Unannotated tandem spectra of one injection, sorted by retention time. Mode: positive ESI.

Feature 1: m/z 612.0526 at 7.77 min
```
(87.0415,2)
(89.0616,4)
(155.1019,2)
(161.1073,2)
(189.1163,2)
(209.0710,3)
(210.1165,3)
(232.1322,5)
(253.1289,3)
(257.8116,3)
(336.2552,4)
(338.8586,2)
(363.7788,3)
(363.9192,5)
(402.2936,2)
(421.2359,3)
(500.3374,2)
(516.3343,3)
(520.6371,3)
(565.0110,3)
(589.8981,2)
(596.7321,2)
(597.1141,2)
(597.8164,2)
(604.7230,2)
(605.4044,3)
(609.0242,3)
(609.6925,2)
(610.3987,8)
(612.0513,100)
```

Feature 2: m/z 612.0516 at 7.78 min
```
(133.0869,5)
(146.0986,3)
(155.0969,2)
(177.1105,4)
(188.1063,4)
(254.1428,3)
(259.2506,2)
(280.1518,2)
(351.8763,2)
(353.8663,2)
(402.3016,4)
(438.7761,2)
(497.9595,3)
(527.3699,2)
(530.5408,2)
(551.2982,3)
(564.9592,3)
(566.5188,2)
(578.7809,3)
(596.6442,3)
(604.7169,4)
(605.0613,5)
(610.3940,12)
(612.0518,100)
```

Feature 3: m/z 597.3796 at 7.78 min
```
(80.0546,3)
(89.0568,7)
(93.0672,2)
(149.0351,3)
(166.0912,6)
(175.1042,3)
(177.1178,5)
(188.1058,4)
(199.1255,3)
(221.1384,6)
(252.1208,2)
(254.1442,3)
(264.2632,3)
(291.1555,2)
(297.3302,3)
(298.1685,3)
(298.3329,4)
(323.8555,4)
(404.9625,2)
(471.7508,3)
(515.2715,3)
(559.3583,4)
(590.1916,3)
(590.3621,3)
(595.3638,4)
(595.4279,3)
(597.3763,100)
```

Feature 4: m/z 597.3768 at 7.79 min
```
(83.0846,2)
(89.0583,5)
(124.0810,3)
(133.0874,4)
(155.0894,2)
(177.1149,4)
(188.1028,3)
(222.1450,2)
(253.2939,3)
(265.1499,3)
(283.1502,3)
(310.3208,3)
(355.2399,3)
(358.7823,3)
(391.1919,4)
(421.2584,3)
(476.9478,2)
(497.3596,3)
(510.5797,3)
(536.6376,3)
(578.5229,2)
(588.7031,2)
(590.3005,4)
(595.7349,7)
(597.3737,100)
```

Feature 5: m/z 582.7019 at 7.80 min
```
(82.9473,2)
(83.0859,3)
(89.0574,4)
(95.0507,3)
(102.0671,3)
(113.1350,2)
(117.0903,2)
(146.0885,3)
(166.0883,3)
(177.1107,5)
(188.1060,2)
(210.1284,2)
(221.1372,5)
(232.1387,2)
(243.1404,3)
(280.1584,2)
(385.3669,3)
(463.2504,2)
(539.0615,3)
(558.0305,3)
(570.3201,2)
(575.7370,5)
(580.4557,3)
(581.0354,7)
(582.6992,100)
```

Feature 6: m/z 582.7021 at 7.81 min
```
(89.0576,4)
(102.0673,2)
(124.0795,3)
(133.0909,3)
(144.0740,2)
(166.0881,3)
(177.1135,4)
(188.1027,4)
(189.0428,1)
(254.1455,2)
(271.1533,1)
(276.1580,1)
(315.8414,1)
(337.1948,1)
(358.7708,2)
(384.3686,1)
(393.2520,1)
(441.2605,1)
(481.3029,1)
(491.9587,1)
(517.7088,1)
(561.4145,2)
(575.7067,3)
(581.0516,2)
(582.7010,100)
```

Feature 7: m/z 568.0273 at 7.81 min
```
(80.0497,6)
(85.1020,4)
(89.0629,8)
(91.0757,3)
(133.0765,6)
(142.0892,4)
(149.1010,4)
(155.0829,4)
(166.0969,5)
(168.1088,4)
(177.1142,7)
(188.1106,7)
(210.1202,3)
(232.1309,5)
(255.1412,4)
(256.9554,3)
(312.3145,4)
(333.1975,4)
(336.2522,4)
(435.2221,4)
(507.2568,6)
(529.3256,4)
(551.4668,5)
(561.7167,4)
(562.4341,4)
(565.3837,4)
(566.0118,4)
(566.2713,4)
(566.3532,8)
(566.4626,3)
(568.0247,100)
```

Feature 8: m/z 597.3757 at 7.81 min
```
(89.0567,12)
(111.1169,4)
(125.1390,4)
(144.0797,4)
(166.0878,13)
(167.0936,3)
(195.0068,3)
(210.1109,4)
(221.1352,6)
(254.1412,10)
(375.2071,5)
(506.3287,4)
(535.9567,4)
(568.0055,4)
(577.4626,3)
(589.0221,4)
(590.7194,6)
(594.6637,3)
(595.7018,3)
(597.3798,100)
```

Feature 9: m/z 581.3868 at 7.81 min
```
(89.0584,83)
(99.1126,44)
(111.0750,47)
(133.0908,63)
(134.0891,44)
(166.0886,46)
(199.1313,69)
(210.1140,66)
(214.1402,46)
(221.1205,69)
(232.1379,56)
(254.1459,100)
(286.1209,56)
(292.8412,69)
(316.8591,59)
(336.2526,78)
(347.7846,46)
(397.2250,56)
(429.4905,47)
(453.1902,56)
(491.3240,78)
(531.3626,53)
(539.2966,56)
(553.7096,58)
(555.0734,44)
(557.3907,42)
(578.4827,68)
```

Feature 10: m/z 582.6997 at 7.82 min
```
(80.0580,4)
(89.0586,6)
(117.0925,2)
(124.0829,3)
(133.0847,13)
(168.1080,3)
(177.1108,7)
(210.1220,2)
(221.1208,3)
(267.9482,3)
(273.1669,4)
(301.8440,4)
(314.2418,3)
(351.2044,2)
(358.2768,4)
(393.2749,3)
(446.2922,3)
(479.2497,3)
(502.7755,3)
(525.2755,2)
(548.4540,3)
(568.0145,3)
(575.3612,2)
(582.7005,100)
```

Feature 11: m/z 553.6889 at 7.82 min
```
(80.0540,3)
(89.0577,9)
(111.1173,4)
(124.0800,5)
(133.0838,9)
(144.0782,3)
(166.0888,5)
(177.1180,6)
(179.1073,3)
(180.1447,3)
(188.1075,4)
(199.1248,4)
(210.1092,5)
(221.1367,5)
(232.1545,3)
(235.7986,6)
(285.8216,3)
(287.8339,3)
(311.1707,3)
(314.2462,5)
(331.1708,3)
(364.2452,3)
(481.2810,4)
(507.2868,4)
(509.2407,4)
(517.3180,3)
(537.8082,4)
(546.3641,3)
(551.6839,3)
(553.6871,100)
```

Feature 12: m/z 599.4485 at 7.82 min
```
(89.0577,6)
(207.7867,3)
(324.1783,3)
(573.4243,4)
(574.1136,3)
(582.7031,8)
(595.4185,4)
(596.0609,8)
(597.0435,4)
(597.3131,3)
(597.3791,82)
(597.7083,67)
(599.4520,100)
```

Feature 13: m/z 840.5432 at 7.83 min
```
(80.9457,3)
(133.0692,3)
(135.0018,3)
(163.1460,3)
(177.1115,6)
(195.1017,3)
(212.1293,4)
(227.2049,2)
(314.7560,4)
(333.1714,3)
(355.1040,3)
(378.2052,2)
(386.3794,3)
(507.2655,3)
(552.4218,3)
(644.0263,3)
(654.5452,2)
(694.4680,2)
(731.5155,3)
(735.5952,3)
(745.4148,2)
(758.6777,5)
(781.1550,5)
(807.5203,3)
(812.6711,3)
(816.1194,3)
(818.5421,2)
(830.0355,3)
(833.4606,5)
(836.5775,40)
(836.9608,3)
(837.5482,5)
(837.5981,13)
(838.0677,6)
(838.5714,8)
(840.5455,100)
```

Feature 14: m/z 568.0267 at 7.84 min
```
(89.0567,4)
(117.0910,5)
(124.0814,2)
(133.0871,3)
(144.0753,2)
(166.0868,2)
(177.1135,4)
(188.1061,4)
(221.1389,2)
(232.1283,3)
(319.8926,3)
(333.1903,3)
(336.7624,4)
(348.2764,2)
(402.2452,2)
(446.3321,2)
(485.3640,2)
(508.5860,2)
(516.3616,2)
(525.2807,2)
(558.3446,3)
(560.3107,2)
(561.0405,4)
(561.3701,2)
(561.8271,2)
(565.4984,3)
(566.3691,6)
(568.0261,100)
```

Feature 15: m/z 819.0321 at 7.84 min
```
(89.0596,2)
(124.0791,3)
(124.1018,3)
(133.0802,3)
(134.0871,2)
(177.1123,4)
(199.1290,2)
(217.0893,2)
(221.1379,2)
(222.1409,2)
(243.1477,2)
(265.1655,2)
(313.3124,4)
(377.2198,2)
(378.2173,2)
(385.2198,2)
(441.2834,2)
(466.3426,2)
(477.4019,2)
(510.8853,2)
(561.3304,2)
(568.0251,2)
(569.1692,2)
(673.2911,2)
(766.9603,2)
(779.0358,2)
(807.5485,2)
(808.0295,2)
(816.0508,8)
(816.3769,2)
(816.5598,4)
(816.7017,2)
(817.0487,7)
(817.1273,3)
(817.2322,2)
(819.0296,100)
```

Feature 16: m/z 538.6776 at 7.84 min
```
(85.0963,3)
(89.0574,14)
(97.0992,6)
(114.0736,4)
(127.1443,5)
(133.0846,23)
(134.9534,3)
(145.0901,4)
(146.0962,6)
(164.9889,4)
(166.0924,8)
(177.1101,8)
(178.1323,4)
(189.1359,4)
(199.1137,4)
(221.1498,4)
(235.7991,4)
(270.2172,4)
(270.8407,4)
(301.0634,4)
(380.2832,5)
(385.2570,3)
(494.2270,5)
(499.2936,5)
(508.2803,4)
(510.9367,4)
(517.3677,4)
(538.6729,100)
```

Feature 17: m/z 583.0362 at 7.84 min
```
(124.0804,3)
(133.0443,3)
(133.0851,5)
(145.0807,3)
(166.0720,3)
(177.1140,3)
(188.1081,3)
(199.1257,8)
(211.1196,4)
(222.9877,3)
(232.1349,3)
(239.1883,3)
(241.1418,5)
(244.9318,3)
(271.0934,3)
(309.1872,3)
(336.2705,4)
(340.0991,4)
(407.9454,4)
(437.2334,5)
(483.3348,4)
(546.1200,3)
(553.3850,3)
(558.0049,3)
(568.0451,4)
(573.3616,5)
(575.3809,5)
(576.0360,4)
(581.0067,3)
(583.0330,100)
```

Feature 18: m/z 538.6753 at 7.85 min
```
(85.0995,2)
(89.0595,5)
(124.0812,2)
(125.0974,2)
(131.0787,2)
(133.0867,4)
(135.0612,2)
(155.0663,2)
(165.9624,3)
(175.0954,3)
(177.1107,2)
(185.0711,2)
(190.1224,2)
(205.0226,2)
(210.1135,4)
(232.1296,2)
(235.1346,2)
(254.1427,4)
(265.1388,3)
(335.0247,2)
(346.2142,3)
(421.2435,3)
(463.2502,3)
(473.0698,3)
(494.3123,2)
(495.8470,2)
(507.5587,3)
(525.2740,2)
(535.3987,3)
(536.6548,3)
(537.0049,2)
(538.6728,100)
```

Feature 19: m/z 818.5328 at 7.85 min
```
(89.0680,2)
(133.0849,3)
(144.0770,2)
(184.0856,3)
(200.1015,2)
(201.1121,2)
(228.8677,2)
(265.1666,2)
(311.3021,2)
(312.3113,2)
(377.2160,2)
(423.3412,2)
(459.2925,2)
(487.0594,2)
(491.3526,2)
(493.3724,2)
(507.2775,2)
(522.4593,3)
(565.1872,2)
(583.0293,2)
(631.9262,2)
(689.0037,2)
(745.1816,2)
(771.8627,2)
(774.5080,5)
(781.3163,2)
(785.5178,4)
(808.0279,3)
(815.0916,2)
(815.5347,2)
(816.0487,10)
(816.1722,2)
(816.5623,12)
(816.6528,2)
(816.9995,2)
(818.5256,100)
```

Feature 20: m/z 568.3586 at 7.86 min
```
(89.0575,2)
(122.0609,2)
(133.0851,4)
(144.0732,3)
(155.0133,2)
(166.0891,2)
(177.1184,6)
(188.1052,8)
(210.1205,2)
(216.9265,2)
(247.2468,2)
(257.8148,3)
(276.1623,2)
(279.8215,2)
(280.1496,3)
(301.9410,2)
(323.3895,2)
(331.2644,2)
(336.2584,3)
(380.7896,2)
(403.9544,2)
(468.3280,2)
(485.3551,2)
(492.7222,2)
(501.3148,2)
(516.6051,2)
(549.9829,2)
(555.9592,2)
(558.0573,2)
(560.6907,3)
(565.3915,3)
(566.6837,2)
(568.3611,100)
```

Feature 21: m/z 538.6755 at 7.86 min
```
(89.0584,3)
(102.0663,2)
(133.0867,2)
(144.0769,2)
(146.0925,2)
(166.0896,4)
(177.1141,3)
(188.1039,2)
(199.1270,2)
(209.1105,1)
(210.1099,3)
(221.1378,1)
(254.1433,1)
(309.1792,2)
(377.2102,2)
(447.2506,2)
(532.7621,1)
(536.4490,2)
(536.6761,2)
(537.0236,3)
(538.6736,100)
```

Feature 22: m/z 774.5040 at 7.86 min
```
(89.0580,6)
(124.0786,2)
(125.1310,1)
(133.0846,2)
(155.0966,2)
(157.0800,1)
(177.1116,3)
(178.1152,1)
(212.1341,1)
(221.1303,1)
(222.1919,1)
(259.1181,1)
(265.1598,1)
(309.1918,1)
(311.2876,1)
(343.3654,1)
(397.2455,1)
(449.2645,1)
(528.6570,1)
(583.4531,1)
(639.3590,1)
(719.8635,1)
(728.3123,1)
(741.5028,1)
(759.6959,1)
(763.5344,3)
(764.0016,1)
(771.3735,1)
(772.0333,9)
(772.5232,8)
(774.5019,100)
```

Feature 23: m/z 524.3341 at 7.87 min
```
(80.9947,3)
(82.9481,4)
(133.0858,8)
(135.0299,5)
(155.0986,7)
(167.1820,3)
(177.1152,6)
(178.1119,3)
(199.0948,4)
(232.1306,8)
(254.1425,7)
(276.1452,4)
(279.8184,5)
(303.1449,3)
(340.9288,3)
(354.1931,5)
(361.6945,3)
(368.2067,3)
(393.0142,4)
(393.6709,3)
(501.1392,4)
(507.4522,4)
(515.3754,4)
(517.0147,5)
(524.3326,100)
```

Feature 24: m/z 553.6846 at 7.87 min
```
(127.1536,4)
(130.0969,4)
(133.0901,10)
(155.1037,4)
(166.0871,5)
(177.1289,3)
(189.1671,4)
(232.1303,3)
(250.8000,4)
(276.1675,3)
(298.1718,4)
(336.7532,6)
(358.7699,4)
(419.2433,3)
(473.3091,4)
(479.1063,4)
(525.4233,3)
(529.3762,3)
(529.8636,3)
(533.4077,4)
(534.4445,4)
(538.2935,4)
(539.1514,3)
(542.9442,3)
(546.0364,4)
(551.6766,5)
(552.0227,4)
(552.0649,3)
(553.6837,100)
```

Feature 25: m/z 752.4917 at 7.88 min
```
(87.0425,2)
(89.0607,3)
(117.0894,2)
(124.0853,1)
(127.1445,1)
(133.0857,3)
(135.1184,1)
(155.0965,1)
(161.1193,1)
(168.1028,1)
(177.1112,4)
(221.1420,1)
(243.1512,2)
(265.1645,2)
(341.3407,2)
(416.7241,1)
(443.2946,1)
(459.2686,1)
(527.5888,1)
(575.8939,1)
(621.1230,1)
(655.4728,1)
(710.2567,1)
(729.4440,1)
(741.4905,1)
(742.0009,1)
(747.5222,1)
(748.5222,10)
(749.0497,1)
(749.5349,5)
(750.0142,9)
(750.5212,10)
(752.4898,100)
```

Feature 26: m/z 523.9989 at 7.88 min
```
(89.0589,5)
(95.0878,3)
(124.0806,3)
(133.0916,2)
(188.1072,3)
(221.1347,3)
(232.1279,4)
(236.9081,3)
(244.1204,3)
(245.2074,3)
(283.1608,4)
(355.2340,3)
(507.2826,3)
(507.7056,5)
(513.3777,3)
(519.3403,3)
(521.3494,4)
(524.0010,100)
```

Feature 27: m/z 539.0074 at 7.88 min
```
(80.9470,3)
(89.0579,6)
(111.1179,3)
(131.0853,2)
(133.0897,3)
(144.0804,4)
(163.1046,3)
(166.0906,6)
(175.0950,3)
(188.1040,3)
(210.1199,6)
(265.1489,5)
(279.8271,4)
(342.8745,3)
(375.1807,3)
(419.2272,3)
(457.2371,3)
(537.3784,4)
(539.0067,100)
```

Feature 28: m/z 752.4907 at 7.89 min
```
(86.1035,1)
(87.0444,1)
(89.0617,2)
(124.0807,1)
(133.0854,3)
(155.0983,1)
(166.0892,1)
(177.1126,3)
(221.1373,1)
(243.1522,1)
(245.1408,1)
(253.2900,1)
(262.2005,1)
(265.1673,2)
(377.2150,1)
(494.2949,1)
(523.2659,1)
(538.8414,1)
(626.3696,1)
(656.2391,1)
(690.4017,1)
(742.0021,1)
(744.6954,1)
(748.5289,7)
(749.5292,3)
(750.0141,8)
(750.5172,9)
(752.4908,100)
```

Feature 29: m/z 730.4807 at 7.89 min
```
(87.0456,1)
(89.0534,1)
(102.0676,1)
(117.0905,1)
(133.0862,3)
(155.0995,2)
(177.1117,1)
(199.1281,1)
(221.1396,2)
(243.1510,2)
(327.2014,1)
(341.3379,1)
(377.2141,1)
(380.7779,1)
(385.3578,1)
(397.2534,1)
(516.3171,1)
(529.3098,1)
(691.6232,1)
(719.4773,2)
(720.0002,1)
(725.6920,1)
(726.4576,1)
(727.9984,5)
(728.4655,1)
(728.5059,3)
(730.4764,100)
```

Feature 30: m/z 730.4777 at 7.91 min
```
(89.0601,1)
(133.0834,4)
(177.1142,3)
(199.1254,1)
(221.1402,2)
(243.1494,2)
(287.1831,1)
(422.2455,1)
(527.3076,1)
(691.8884,1)
(719.4893,1)
(719.9732,1)
(727.9988,9)
(728.5013,9)
(730.4758,100)
```
